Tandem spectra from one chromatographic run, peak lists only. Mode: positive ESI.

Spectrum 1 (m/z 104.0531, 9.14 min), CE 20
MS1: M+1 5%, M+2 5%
103.055,100

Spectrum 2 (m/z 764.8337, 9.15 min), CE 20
116.070,100 | 132.101,24 | 166.085,15
184.071,38 | 761.592,39 | 762.592,44

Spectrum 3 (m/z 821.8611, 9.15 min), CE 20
116.071,100 | 117.075,7

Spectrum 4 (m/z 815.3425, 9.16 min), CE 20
116.071,100 | 117.073,9 | 184.072,12
812.610,9 | 813.617,5 | 813.680,5

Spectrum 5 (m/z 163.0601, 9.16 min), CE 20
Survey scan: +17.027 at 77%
93.070,4 | 103.055,27 | 120.081,100

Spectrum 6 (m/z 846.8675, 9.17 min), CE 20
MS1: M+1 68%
150.058,100 | 166.086,47 | 698.798,41

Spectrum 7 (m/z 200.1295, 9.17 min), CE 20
85.029,100 | 200.127,47

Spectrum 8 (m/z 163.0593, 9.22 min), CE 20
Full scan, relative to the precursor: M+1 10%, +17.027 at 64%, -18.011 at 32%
93.070,5 | 103.055,28 | 120.081,100

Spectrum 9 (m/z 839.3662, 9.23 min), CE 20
104.053,7 | 116.070,10 | 130.086,12
132.103,20 | 133.031,11 | 150.058,100
698.791,30 | 699.291,19 | 699.784,7
764.834,8

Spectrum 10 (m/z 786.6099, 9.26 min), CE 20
184.073,89 | 185.076,6 | 783.576,5
784.584,39 | 786.601,100

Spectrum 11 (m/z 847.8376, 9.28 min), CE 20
150.058,100

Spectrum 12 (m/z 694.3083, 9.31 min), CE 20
86.096,14 | 120.081,6 | 132.102,100
133.105,10 | 150.058,5 | 166.085,14
619.753,24 | 620.256,17 | 620.756,7

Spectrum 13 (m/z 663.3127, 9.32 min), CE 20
86.097,23 | 132.102,100 | 133.106,12
150.058,17

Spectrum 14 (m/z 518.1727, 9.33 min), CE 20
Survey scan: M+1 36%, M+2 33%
104.053,10 | 104.108,15 | 133.032,8
150.058,100 | 151.062,5 | 184.073,23
518.171,4

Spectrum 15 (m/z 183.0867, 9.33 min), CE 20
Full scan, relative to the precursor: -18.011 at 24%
69.033,100

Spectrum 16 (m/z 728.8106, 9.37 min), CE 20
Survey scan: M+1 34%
86.096,9 | 120.081,13 | 132.102,32
184.072,100 | 663.271,10 | 663.775,12

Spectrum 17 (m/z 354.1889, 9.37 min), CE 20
85.029,15 | 86.096,32 | 103.050,23
130.086,54 | 132.102,55 | 144.065,36
162.076,13 | 205.081,13 | 212.093,26
223.092,100 | 225.088,18

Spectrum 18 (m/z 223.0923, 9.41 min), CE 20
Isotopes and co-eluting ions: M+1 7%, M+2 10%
85.028,100

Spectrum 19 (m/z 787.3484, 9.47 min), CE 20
118.086,9 | 120.081,5 | 132.103,16
184.072,100 | 185.076,6 | 188.069,11
205.096,39 | 206.101,6 | 663.272,8
663.772,6 | 684.823,6 | 685.321,5
784.583,37 | 785.589,25

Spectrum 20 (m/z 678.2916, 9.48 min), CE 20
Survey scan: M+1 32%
118.086,18 | 120.080,23 | 184.072,100
675.547,32 | 676.548,27

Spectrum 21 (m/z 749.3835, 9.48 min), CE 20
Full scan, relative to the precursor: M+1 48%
132.101,6 | 418.191,3 | 461.235,4
489.232,7 | 518.264,2 | 575.280,3
749.381,100

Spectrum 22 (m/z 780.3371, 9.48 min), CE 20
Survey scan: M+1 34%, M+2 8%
118.086,34 | 120.082,7 | 184.073,63
188.070,40 | 205.096,100 | 206.100,16
663.266,10 | 663.280,12 | 663.770,9
664.274,8

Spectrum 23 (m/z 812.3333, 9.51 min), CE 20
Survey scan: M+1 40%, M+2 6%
182.081,26 | 184.073,8 | 188.070,25
189.074,4 | 205.097,100 | 206.099,12
386.172,4 | 713.331,6 | 810.602,6

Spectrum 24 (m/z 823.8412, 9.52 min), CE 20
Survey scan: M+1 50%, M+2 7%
188.070,25 | 205.097,100 | 206.099,14
409.186,6

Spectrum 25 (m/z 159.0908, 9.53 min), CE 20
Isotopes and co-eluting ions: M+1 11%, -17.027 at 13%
85.028,50 | 101.060,6 | 102.091,53
103.039,100 | 132.081,5 | 159.092,5

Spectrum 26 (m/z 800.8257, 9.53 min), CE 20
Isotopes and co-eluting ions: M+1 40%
136.076,6 | 165.054,11 | 182.081,100
183.084,11 | 363.157,5 | 713.332,6

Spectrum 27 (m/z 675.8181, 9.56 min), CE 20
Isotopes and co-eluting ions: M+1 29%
102.055,5 | 120.081,3 | 145.061,4
184.072,5 | 274.104,7 | 331.124,3
428.137,3 | 445.253,8 | 446.153,8
574.297,7 | 575.208,3 | 575.302,3
593.220,3 | 594.227,2 | 616.174,3
645.334,12 | 646.341,6 | 666.818,4
667.314,3 | 675.818,100

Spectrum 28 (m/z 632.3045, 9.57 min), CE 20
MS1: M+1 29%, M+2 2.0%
120.080,10 | 159.076,7 | 166.085,6
187.071,11 | 359.121,7 | 445.252,11
478.195,4 | 506.190,7 | 539.267,4
539.775,4 | 574.298,13 | 591.283,5
619.268,5 | 623.295,5 | 632.306,100

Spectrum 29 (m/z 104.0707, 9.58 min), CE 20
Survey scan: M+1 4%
102.128,100

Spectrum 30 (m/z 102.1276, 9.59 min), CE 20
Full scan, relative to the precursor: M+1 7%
102.128,100

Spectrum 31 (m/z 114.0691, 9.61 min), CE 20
70.065,36 | 72.080,21 | 86.071,13
114.066,100

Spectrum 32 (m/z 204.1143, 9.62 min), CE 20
85.028,100 | 118.065,14 | 132.081,5
143.073,5 | 144.080,7 | 145.050,8
146.060,20 | 159.091,5 | 188.070,20

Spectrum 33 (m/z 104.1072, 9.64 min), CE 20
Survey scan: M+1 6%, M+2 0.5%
102.129,1 | 104.107,100

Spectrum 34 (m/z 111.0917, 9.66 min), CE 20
95.060,100

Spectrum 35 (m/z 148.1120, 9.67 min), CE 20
148.113,100

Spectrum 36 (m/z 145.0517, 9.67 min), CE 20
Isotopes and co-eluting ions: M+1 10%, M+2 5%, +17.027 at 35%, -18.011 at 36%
69.034,72 | 85.029,100 | 97.029,60

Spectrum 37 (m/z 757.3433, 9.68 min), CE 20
184.073,100

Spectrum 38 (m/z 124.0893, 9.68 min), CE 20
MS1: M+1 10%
122.097,100

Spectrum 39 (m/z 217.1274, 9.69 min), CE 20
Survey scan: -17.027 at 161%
70.064,55 | 85.028,73 | 104.108,100
217.129,75

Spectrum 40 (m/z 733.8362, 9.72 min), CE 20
733.337,100 | 733.835,76 | 734.332,44

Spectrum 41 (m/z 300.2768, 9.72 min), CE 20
72.081,37 | 118.087,50 | 140.142,37
298.346,52 | 300.278,100

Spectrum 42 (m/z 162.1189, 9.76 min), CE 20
74.023,13 | 85.028,54 | 101.060,14
102.092,53 | 103.039,100

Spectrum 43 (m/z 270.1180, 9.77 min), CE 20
90.055,100

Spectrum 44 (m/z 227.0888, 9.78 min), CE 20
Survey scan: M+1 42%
70.065,100 | 127.032,70 | 186.106,48

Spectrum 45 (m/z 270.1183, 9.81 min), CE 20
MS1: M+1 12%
90.055,100

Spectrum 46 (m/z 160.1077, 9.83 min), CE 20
85.028,100 | 100.076,71 | 102.091,53
103.039,99 | 160.108,80

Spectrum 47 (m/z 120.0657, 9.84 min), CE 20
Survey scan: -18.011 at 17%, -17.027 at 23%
72.081,100

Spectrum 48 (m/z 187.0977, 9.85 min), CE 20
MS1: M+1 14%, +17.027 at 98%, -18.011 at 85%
84.081,100 | 123.081,58

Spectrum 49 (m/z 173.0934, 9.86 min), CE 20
70.066,100

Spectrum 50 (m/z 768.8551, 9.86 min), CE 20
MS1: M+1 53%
768.855,100

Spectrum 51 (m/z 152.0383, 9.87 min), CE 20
88.040,100

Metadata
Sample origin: Homo sapiens
MS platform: Bruker Impact II QqTOF
Study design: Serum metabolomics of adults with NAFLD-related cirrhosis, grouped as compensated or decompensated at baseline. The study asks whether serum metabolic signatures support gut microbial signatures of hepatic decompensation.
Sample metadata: material: serum; clinical group: compensated NAFLD-related cirrhosis; method: HILIC; SeQuant ZIC-pHILIC Column; Bruker Impact II QqTOF; chromatography: HILIC; SeQuant ZIC-pHILIC Column
Dataset: Cirrhosis-related metabolomics study
